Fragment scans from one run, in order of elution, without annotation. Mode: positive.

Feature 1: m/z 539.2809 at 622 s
107.085=5
123.039=14
137.055=6
197.079=9
203.145=6
209.074=8
221.076=7
251.120=5
281.290=13
282.277=100
283.280=19
299.302=15
307.189=6
335.177=7

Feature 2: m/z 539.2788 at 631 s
123.044=5
181.085=6
193.085=6
209.077=6
219.103=6
237.104=7
239.086=6
253.152=6
281.292=10
282.278=100
283.282=19
284.286=8
299.302=9
300.309=8

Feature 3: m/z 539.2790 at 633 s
123.040=10
137.053=15
166.056=8
181.081=14
193.044=9
207.094=9
219.104=9
279.117=7
281.296=16
282.276=100
283.277=49
293.165=12
299.302=15
351.171=9

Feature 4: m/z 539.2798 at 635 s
165.090=4
181.080=9
193.076=3
205.089=4
237.109=8
281.294=12
282.277=100
283.281=12
293.133=7
295.115=7
295.140=4
299.303=15
300.299=4
307.219=4

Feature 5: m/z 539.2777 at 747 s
123.037=32
181.081=13
193.081=12
195.095=11
223.090=10
237.107=16
252.263=15
253.101=15
264.267=100
265.270=25
279.148=10
282.273=15
291.155=10
349.193=11

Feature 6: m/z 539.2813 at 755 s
179.103=10
181.083=29
193.085=11
209.076=19
235.128=12
237.139=11
252.268=16
255.122=13
264.268=100
265.099=10
265.270=16
269.132=9
282.276=22
351.159=12

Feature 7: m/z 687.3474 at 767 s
123.042=15
137.058=21
181.083=13
197.078=19
219.024=12
237.113=12
255.112=19
295.150=13
313.163=14
327.174=11
355.163=16
685.438=100
685.585=11
687.356=14

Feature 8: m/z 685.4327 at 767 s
121.065=12
123.038=10
137.058=19
177.084=10
181.081=10
209.077=19
237.108=14
251.124=12
313.156=13
339.175=12
379.175=9
383.204=11
405.242=11
685.435=100

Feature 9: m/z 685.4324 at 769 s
164.076=11
179.067=6
181.078=8
209.076=7
221.113=6
253.104=10
255.120=9
263.159=6
341.149=8
365.198=7
369.193=7
381.185=8
387.196=7
685.434=100

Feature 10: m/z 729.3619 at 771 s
123.041=21
137.054=19
191.023=9
197.079=33
209.086=10
237.103=10
253.102=14
295.113=15
295.146=11
329.154=11
367.162=9
685.429=100
686.434=75
687.436=21

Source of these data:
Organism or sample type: Mus musculus
Mass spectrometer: maXis
Preparation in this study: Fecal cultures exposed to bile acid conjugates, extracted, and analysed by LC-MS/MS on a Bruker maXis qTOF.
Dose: 5 uM
Method: LC-MS maXis
Material: fecal culture
Treatment: Gly-conjugated bile acid
Dataset: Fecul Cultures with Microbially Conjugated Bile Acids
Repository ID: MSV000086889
